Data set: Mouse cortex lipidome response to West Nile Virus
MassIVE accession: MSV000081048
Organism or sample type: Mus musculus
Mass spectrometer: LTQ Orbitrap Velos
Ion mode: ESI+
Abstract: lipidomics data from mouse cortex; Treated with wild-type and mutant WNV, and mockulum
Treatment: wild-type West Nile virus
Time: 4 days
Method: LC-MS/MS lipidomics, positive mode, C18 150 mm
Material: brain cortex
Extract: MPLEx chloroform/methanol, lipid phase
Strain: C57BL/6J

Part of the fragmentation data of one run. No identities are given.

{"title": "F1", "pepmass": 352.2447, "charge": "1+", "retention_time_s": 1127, "data": [[152.057,6],[165.086,11],[187.091,5],[193.112,4],[210.057,5],[218.092,6],[233.068,6],[238.021,10],[260.058,5],[261.262,10],[262.179,10],[267.066,9],[278.250,9],[293.343,7],[294.124,5],[307.008,10],[310.309,13],[316.075,5],[317.251,16],[334.303,96],[335.272,100],[352.247,81]]}

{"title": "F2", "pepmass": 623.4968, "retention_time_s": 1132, "data": [[153.127,4],[176.992,9],[184.073,51],[185.076,10],[203.052,15],[265.008,39],[283.018,98],[341.304,59],[357.054,6],[381.297,8],[443.252,100],[461.262,25],[605.301,11],[623.500,18]]}

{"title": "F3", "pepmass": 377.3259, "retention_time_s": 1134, "data": [[133.085,27],[146.159,7],[155.107,12],[192.927,7],[195.122,27],[204.056,9],[233.083,47],[233.830,7],[238.216,11],[242.885,7],[279.216,6],[294.160,28],[341.872,7],[359.224,100],[360.210,15]]}

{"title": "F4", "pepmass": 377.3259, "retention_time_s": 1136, "data": [[133.048,5],[141.094,13],[195.158,13],[211.150,7],[263.983,8],[279.325,8],[293.118,5],[306.205,9],[313.316,4],[320.683,11],[331.227,18],[345.282,15],[347.401,6],[359.235,100],[360.288,10]]}

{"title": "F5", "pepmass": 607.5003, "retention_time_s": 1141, "data": [[184.055,20],[185.062,20],[265.225,4],[266.210,5],[293.033,2],[345.344,4],[367.104,4],[373.104,9],[377.391,3],[406.306,3],[463.368,4],[465.468,3],[466.271,3],[485.267,4],[521.355,3],[549.362,3],[564.419,4],[571.625,10],[572.666,3],[589.544,24],[590.374,6],[607.500,100]]}

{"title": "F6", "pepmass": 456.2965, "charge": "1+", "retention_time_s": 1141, "data": [[184.073,5],[313.272,33],[314.276,24],[315.279,100]]}

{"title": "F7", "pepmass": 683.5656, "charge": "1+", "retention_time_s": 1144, "data": [[172.029,22],[193.122,9],[198.060,34],[210.135,18],[211.138,9],[212.060,9],[228.095,19],[256.164,17],[263.219,9],[269.194,18],[276.256,12],[277.206,11],[280.190,51],[286.123,16],[292.157,13],[294.176,77],[296.189,22],[354.263,34],[386.174,20],[607.516,34],[624.634,16],[625.520,100]]}

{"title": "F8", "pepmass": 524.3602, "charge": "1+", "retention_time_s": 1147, "data": [[184.078,14],[184.978,7],[186.026,5],[463.223,15],[506.365,100],[507.137,4]]}

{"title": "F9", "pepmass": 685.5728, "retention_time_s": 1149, "data": [[172.150,8],[194.191,8],[210.182,9],[244.186,9],[280.280,17],[281.218,19],[294.108,32],[295.327,23],[296.197,29],[340.995,15],[342.096,19],[355.260,21],[356.234,27],[429.052,74],[430.073,100],[544.538,23],[545.426,12],[609.627,13],[626.649,17],[627.533,49],[628.305,9],[667.317,22]]}

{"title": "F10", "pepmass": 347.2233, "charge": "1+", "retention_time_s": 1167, "data": [[170.060,11],[206.010,37],[264.089,53],[330.157,100]]}

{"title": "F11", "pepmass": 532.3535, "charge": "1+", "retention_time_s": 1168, "data": [[391.265,11],[431.212,21],[487.246,100]]}

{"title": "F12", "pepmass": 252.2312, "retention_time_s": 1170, "data": [[60.031,10],[71.065,9],[98.126,14],[113.077,12],[123.103,27],[124.154,14],[140.165,27],[142.021,20],[147.004,18],[151.199,10],[160.074,22],[176.143,16],[192.019,25],[193.245,9],[206.123,11],[206.997,73],[208.040,18],[209.074,15],[221.186,19],[224.147,21],[234.133,84],[235.151,100]]}

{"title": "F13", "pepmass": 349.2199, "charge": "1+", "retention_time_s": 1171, "data": [[170.076,13],[208.109,36],[266.129,53],[332.202,100]]}

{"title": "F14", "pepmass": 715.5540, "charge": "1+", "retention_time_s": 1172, "data": [[209.182,18],[226.063,16],[256.298,9],[280.176,15],[342.330,11],[378.296,31],[430.058,9],[465.190,24],[530.523,19],[538.208,15],[575.598,11],[615.146,12],[617.475,9],[630.329,41],[655.249,18],[656.414,10],[657.571,100],[672.512,16],[679.349,11],[683.347,22],[696.846,22],[697.621,54]]}

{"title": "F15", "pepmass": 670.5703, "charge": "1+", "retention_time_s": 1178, "data": [[259.221,19],[287.249,13],[293.329,15],[310.814,18],[373.746,14],[419.211,77],[420.121,20],[421.109,14],[482.236,22],[530.418,15],[572.457,69],[580.643,28],[583.252,21],[586.253,22],[610.572,29],[611.403,100],[614.264,22],[615.359,25],[638.571,22],[652.489,68],[653.258,33],[663.120,19]]}

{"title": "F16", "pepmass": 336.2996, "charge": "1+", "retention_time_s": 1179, "data": [[109.141,14],[135.103,16],[137.031,14],[138.166,17],[168.191,18],[174.021,16],[180.178,11],[204.196,13],[217.134,15],[223.100,16],[234.210,27],[236.219,21],[252.198,24],[264.108,17],[266.185,20],[291.158,46],[293.213,96],[294.876,17],[301.362,70],[318.235,98],[319.329,100]]}

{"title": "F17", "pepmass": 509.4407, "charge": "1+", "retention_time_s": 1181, "data": [[184.095,7],[230.129,70],[289.191,6],[321.037,12],[338.208,6],[411.504,17],[421.395,16],[422.308,100],[423.112,8],[433.439,21],[449.315,8],[451.258,20],[453.187,69],[455.376,12],[463.511,9],[464.434,13],[465.368,9],[473.466,17],[477.395,9],[481.537,5],[491.304,86],[492.422,9]]}

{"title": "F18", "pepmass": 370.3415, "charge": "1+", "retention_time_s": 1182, "data": [[106.086,5],[116.968,24],[195.035,100],[268.949,9],[310.996,7],[328.081,15],[329.004,5]]}

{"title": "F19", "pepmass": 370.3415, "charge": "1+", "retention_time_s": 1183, "data": [[154.094,7],[167.914,5],[199.101,5],[232.160,8],[238.128,7],[281.938,14],[295.882,10],[297.347,8],[307.186,21],[308.106,9],[310.252,30],[311.223,6],[312.154,11],[313.209,4],[314.168,15],[325.208,100],[327.206,9],[328.109,18],[329.169,52],[334.264,8],[352.291,44],[353.252,34]]}

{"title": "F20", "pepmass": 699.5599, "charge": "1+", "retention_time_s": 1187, "data": [[325.341,24],[341.255,22],[449.156,47],[491.336,17],[502.196,21],[516.519,21],[523.403,24],[571.206,17],[593.427,22],[601.618,100],[611.474,26],[612.430,16],[614.286,20],[617.392,20],[641.106,53],[642.640,20],[654.431,64],[655.279,23],[659.407,18],[667.648,28],[681.434,64],[682.397,31]]}

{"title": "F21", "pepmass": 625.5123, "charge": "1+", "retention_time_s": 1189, "data": [[295.245,12],[309.853,14],[328.255,18],[339.334,41],[386.251,12],[440.449,11],[443.485,15],[444.362,24],[464.185,11],[467.486,49],[476.266,15],[500.183,19],[507.386,14],[523.093,14],[524.517,15],[540.090,15],[564.434,12],[582.301,19],[599.244,31],[607.458,100],[608.353,45],[617.133,14]]}

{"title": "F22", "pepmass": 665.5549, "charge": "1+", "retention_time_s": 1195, "data": [[284.794,30],[313.128,18],[338.191,25],[340.890,14],[381.187,18],[413.267,16],[415.163,52],[426.149,15],[481.280,24],[525.280,18],[539.202,17],[553.292,19],[565.182,20],[571.391,14],[591.156,31],[605.083,100],[607.407,24],[608.301,21],[609.225,51],[621.693,21],[622.380,26],[647.534,20]]}

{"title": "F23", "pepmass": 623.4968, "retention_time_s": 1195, "data": [[128.953,9],[184.073,100],[185.077,18],[265.008,9],[283.018,17],[341.303,11],[443.251,18],[623.497,46]]}

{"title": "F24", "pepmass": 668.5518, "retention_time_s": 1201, "data": [[311.227,6],[342.937,8],[356.355,5],[405.100,15],[413.111,4],[419.058,23],[441.354,35],[508.557,9],[545.547,6],[556.363,9],[580.631,10],[581.281,6],[588.539,5],[591.582,5],[596.482,8],[607.399,19],[609.290,100],[610.466,16],[625.371,16],[630.898,5],[650.161,5],[651.627,12]]}

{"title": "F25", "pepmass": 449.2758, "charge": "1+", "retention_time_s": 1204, "data": [[242.905,10],[278.344,7],[296.266,5],[309.111,6],[313.226,6],[321.189,4],[337.008,6],[351.307,6],[389.201,7],[391.673,8],[393.091,100],[394.178,6],[399.211,5],[403.367,12],[404.244,19],[405.218,8],[407.229,9],[413.174,4],[431.334,38],[432.284,18],[432.987,6],[440.295,6]]}

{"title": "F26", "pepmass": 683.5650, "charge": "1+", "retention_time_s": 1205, "data": [[170.031,6],[172.033,22],[193.023,9],[210.066,21],[228.106,5],[259.175,5],[276.173,10],[277.150,10],[280.199,15],[286.122,6],[292.260,7],[293.273,5],[294.177,69],[296.200,16],[316.245,19],[354.275,16],[369.328,5],[386.314,8],[607.474,13],[623.468,4],[624.499,17],[625.510,100]]}

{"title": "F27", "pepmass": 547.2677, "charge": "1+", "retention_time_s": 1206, "data": [[164.934,12],[220.930,26],[320.227,4],[431.291,7],[487.405,21],[488.465,4],[489.467,12],[490.377,9],[491.214,100],[501.318,6],[502.347,11],[503.235,4],[504.177,4],[511.350,5],[528.681,22],[529.384,42],[530.480,23],[538.481,10]]}

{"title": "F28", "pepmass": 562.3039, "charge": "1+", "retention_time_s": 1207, "data": [[152.015,9],[204.879,12],[263.221,10],[313.242,48],[314.263,11],[332.271,12],[339.318,31],[346.285,15],[363.298,15],[375.374,12],[419.442,13],[449.182,16],[469.525,13],[487.382,15],[495.055,32],[503.252,14],[504.539,9],[507.183,21],[518.867,11],[543.799,20],[544.498,100],[554.420,20]]}

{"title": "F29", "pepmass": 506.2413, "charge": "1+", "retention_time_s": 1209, "data": [[104.107,6],[106.863,5],[108.044,7],[110.059,8],[144.911,5],[169.938,5],[208.998,6],[304.264,12],[305.266,20],[365.304,100],[377.078,7],[452.008,5],[461.084,15],[479.094,15]]}

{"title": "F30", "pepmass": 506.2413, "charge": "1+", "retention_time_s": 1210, "data": [[164.962,19],[199.010,6],[239.011,20],[265.227,11],[335.282,17],[396.103,9],[450.029,18],[461.801,39],[488.183,100],[489.331,6],[490.998,19]]}
